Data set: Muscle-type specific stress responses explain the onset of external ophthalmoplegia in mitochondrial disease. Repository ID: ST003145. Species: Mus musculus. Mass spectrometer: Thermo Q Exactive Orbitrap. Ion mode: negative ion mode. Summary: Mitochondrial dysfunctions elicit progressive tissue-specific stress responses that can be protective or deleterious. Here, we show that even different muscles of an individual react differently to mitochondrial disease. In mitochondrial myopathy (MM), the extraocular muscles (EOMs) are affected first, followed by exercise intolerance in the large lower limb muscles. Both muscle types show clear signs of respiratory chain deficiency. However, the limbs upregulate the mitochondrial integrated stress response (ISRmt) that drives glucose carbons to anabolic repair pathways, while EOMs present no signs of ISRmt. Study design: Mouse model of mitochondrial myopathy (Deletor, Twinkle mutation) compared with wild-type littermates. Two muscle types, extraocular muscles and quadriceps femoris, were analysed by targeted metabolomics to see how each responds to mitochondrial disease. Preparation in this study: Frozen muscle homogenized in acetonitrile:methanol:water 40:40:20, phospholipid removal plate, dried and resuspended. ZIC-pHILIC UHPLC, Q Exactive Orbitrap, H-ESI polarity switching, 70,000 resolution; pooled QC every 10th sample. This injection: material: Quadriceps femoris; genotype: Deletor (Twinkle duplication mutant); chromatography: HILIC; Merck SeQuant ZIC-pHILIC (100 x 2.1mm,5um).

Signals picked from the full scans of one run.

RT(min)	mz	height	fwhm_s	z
8.03	60.993	1.2e9	12	-
8.05	116.072	2.2e7	4	1
8.07	116.072	2.0e7	9	1
8.07	60.991	1.1e7	9	-
8.17	89.025	5.3e7	7	-
8.21	60.993	1.2e9	7	1
8.21	89.025	6.1e7	16	-
8.21	139.976	1.2e7	5	-
8.27	60.993	1.2e9	4	1
8.27	61.996	1.6e7	8	-
8.29	95.986	8.8e6	6	-
8.35	60.993	1.2e9	8	1
8.37	95.986	8.9e6	5	-
8.40	139.976	1.5e7	13	-
8.42	60.993	1.2e9	7	1
8.44	89.025	5.1e7	7	-
8.52	139.976	1.5e7	7	-
8.52	114.056	1.1e7	6	1
8.54	60.993	1.1e9	5	-
8.56	95.986	9.4e6	16	-
8.58	60.993	1.1e9	5	-
8.62	60.993	1.2e9	7	1
8.66	60.993	1.1e9	5	1
8.68	60.993	1.1e9	3	1
8.69	139.976	1.6e7	14	-
8.73	95.986	1.1e7	9	1
8.77	60.993	1.2e9	7	-
8.77	60.009	5.4e7	13	-
8.77	180.067	2.0e7	12	1
8.77	62.997	9.7e6	9	-
8.79	60.993	1.2e9	15	-
8.79	160.949	1.7e7	44	-
8.85	236.861	1.9e7	71	-
8.85	116.960	1.9e7	58	1
8.85	198.905	1.4e7	73	-
8.89	61.996	1.4e7	3	-
8.89	60.995	1.2e7	20	-
8.91	89.025	5.4e7	5	-
8.91	60.980	8.9e6	30	-
8.93	62.997	9.2e6	6	-
8.97	60.993	1.1e9	10	-
8.97	95.986	1.0e7	13	-
9.08	96.970	9.7e6	9	-
9.12	60.009	4.7e7	9	-
9.14	89.025	5.0e7	15	-
9.16	60.993	9.4e8	7	1
9.22	96.970	1.4e7	12	-
9.24	60.009	4.2e7	6	-
9.24	60.994	2.6e7	5	-
9.30	139.976	1.4e7	13	-
9.30	61.997	1.2e7	5	-
9.30	62.997	9.0e6	5	-
9.31	89.025	5.3e7	7	-
9.35	60.009	5.1e7	10	-
9.39	60.993	1.2e9	6	1
9.45	239.115	2.6e8	12	1
9.45	339.072	1.9e7	15	1
9.45	479.237	1.8e7	8	1
9.45	517.193	1.0e7	10	1
9.47	89.025	4.7e7	8	-
9.53	60.993	1.2e9	10	-
9.53	60.009	5.2e7	9	-
9.53	89.025	4.6e7	6	-
9.59	60.993	1.2e9	5	-
9.59	60.009	5.1e7	9	-
9.60	118.051	2.2e7	12	1
9.60	116.960	1.8e7	20	-
9.60	139.976	1.4e7	8	-
9.62	60.993	1.2e9	6	-
9.62	62.997	9.9e6	5	-
9.66	160.950	1.2e7	15	1
9.66	95.986	9.2e6	10	-
9.68	236.861	1.3e7	15	1
9.72	139.976	1.3e7	8	-
9.74	61.996	1.6e7	23	-
9.80	60.993	1.2e9	12	1
9.80	89.025	5.4e7	10	-
9.82	60.993	1.2e9	9	1
9.82	60.009	5.2e7	8	1
9.86	286.978	2.3e7	12	1
9.93	499.052	1.3e7	9	1
9.95	124.008	7.1e8	9	-
9.95	249.022	8.8e7	16	1
9.97	60.009	4.6e7	7	-
9.99	88.041	5.7e7	5	1
9.99	126.003	4.6e7	19	1
9.99	149.987	3.5e7	12	1
9.99	167.997	1.9e7	16	1
10.01	60.994	1.5e7	10	-
10.05	125.011	1.9e7	20	-
10.07	89.025	5.0e7	6	-
10.09	88.041	1.1e8	6	1
10.09	130.062	8.6e7	12	1
10.09	511.161	9.0e6	9	1
10.11	60.993	1.0e9	9	-
10.15	88.041	8.2e7	6	-
10.17	60.993	1.2e9	10	-
10.20	60.993	1.1e9	3	-
10.20	62.997	9.8e6	14	-
10.20	175.025	8.9e6	8	1
10.24	145.062	7.6e7	9	1
10.24	306.077	5.5e7	9	1
10.24	60.009	4.0e7	5	-
10.34	60.993	1.2e9	9	1
10.38	60.993	1.2e9	5	-
10.42	60.993	1.2e9	5	1
10.44	89.025	5.5e7	30	-
10.46	60.993	1.2e9	5	1
10.48	146.046	4.4e7	9	1
10.49	225.100	1.9e8	12	1
10.49	451.206	2.1e7	9	1
10.51	60.009	4.7e7	5	-
10.53	61.997	1.4e7	5	-
10.55	60.009	4.9e7	5	1
10.59	60.993	1.2e9	12	-
10.59	60.009	4.6e7	8	1
10.69	89.025	6.0e7	7	-
10.69	174.041	2.8e7	8	1
10.69	62.997	1.1e7	22	-
10.69	61.006	9.4e6	9	-
10.73	60.993	1.2e9	8	-
10.73	74.025	1.3e7	6	-
10.75	132.030	3.1e7	8	1
10.77	80.975	2.5e7	5	-
10.82	60.993	1.2e9	9	-
10.82	80.975	3.2e7	6	-
10.82	174.089	9.9e6	9	1
10.86	61.006	9.2e6	6	-
10.88	229.012	1.3e7	9	-
10.92	61.997	1.5e7	7	-
10.92	60.981	8.9e6	8	-
10.94	89.025	5.9e7	19	-
10.98	62.997	1.0e7	19	-
10.98	341.110	9.0e6	20	1
11.04	60.993	1.3e9	18	-
11.04	147.030	1.6e7	5	1
11.10	60.980	8.7e6	9	-
11.12	60.009	4.7e7	19	1
11.12	61.997	1.4e7	5	-
11.17	347.040	2.4e8	14	1
11.17	173.016	8.9e7	10	2
11.17	695.091	6.0e7	9	1
11.17	229.012	1.4e7	16	1
11.17	577.060	9.2e6	9	1
11.23	60.993	1.2e9	6	1
11.27	60.993	1.2e9	3	1
11.31	60.993	1.3e9	4	-
11.31	96.970	1.1e7	3	-
11.37	61.006	8.8e6	11	-
11.39	96.970	1.5e8	6	-
11.39	60.009	4.6e7	8	-
11.43	60.993	1.2e9	5	1
11.45	89.025	5.9e7	29	-
11.45	60.009	4.8e7	4	-
11.47	96.970	1.7e8	5	-
11.47	194.947	1.0e8	30	1
11.47	292.924	4.0e7	27	-
11.47	176.936	3.1e7	30	-
11.47	78.959	1.8e7	15	-
11.53	390.901	1.1e7	25	-
11.55	133.014	2.2e8	6	1
11.55	61.996	1.5e7	22	-
11.57	60.009	4.4e7	6	1
11.59	61.997	1.5e7	8	-
11.64	78.959	1.6e7	17	-
11.66	115.004	1.3e7	8	1
11.68	60.993	1.2e9	14	-
11.68	60.009	4.5e7	10	1
11.78	60.009	4.6e7	6	-
11.80	96.970	1.3e8	18	1
11.80	60.980	9.1e6	11	-
11.86	60.993	1.2e9	5	-
11.94	60.993	1.3e9	14	1
11.94	362.051	4.1e7	11	1
11.94	460.028	1.1e7	11	1
12.04	96.970	5.8e7	6	-
12.06	60.994	3.3e7	5	-
12.06	60.981	8.8e6	7	-
12.12	60.993	1.3e9	11	-
12.14	60.009	4.5e7	11	-
12.20	60.993	1.3e9	9	1
12.24	89.025	6.3e7	12	-
12.24	60.009	4.5e7	7	-
12.31	60.009	4.7e7	4	1
12.31	61.996	1.8e7	11	-
12.31	60.981	9.7e6	7	-
12.35	60.993	1.3e9	8	1
12.37	89.025	6.3e7	13	-
12.37	60.009	4.4e7	8	-
12.37	61.996	1.6e7	4	-
12.41	62.997	1.1e7	5	-
12.47	96.970	1.5e7	13	-
12.49	60.993	1.3e9	10	1
12.49	60.009	4.5e7	12	1
12.51	89.025	6.3e7	7	-
12.53	61.996	1.6e7	10	-
12.55	62.997	9.9e6	6	-
12.59	60.993	1.3e9	5	-
12.63	60.993	1.3e9	6	-
12.63	96.970	1.1e7	10	-
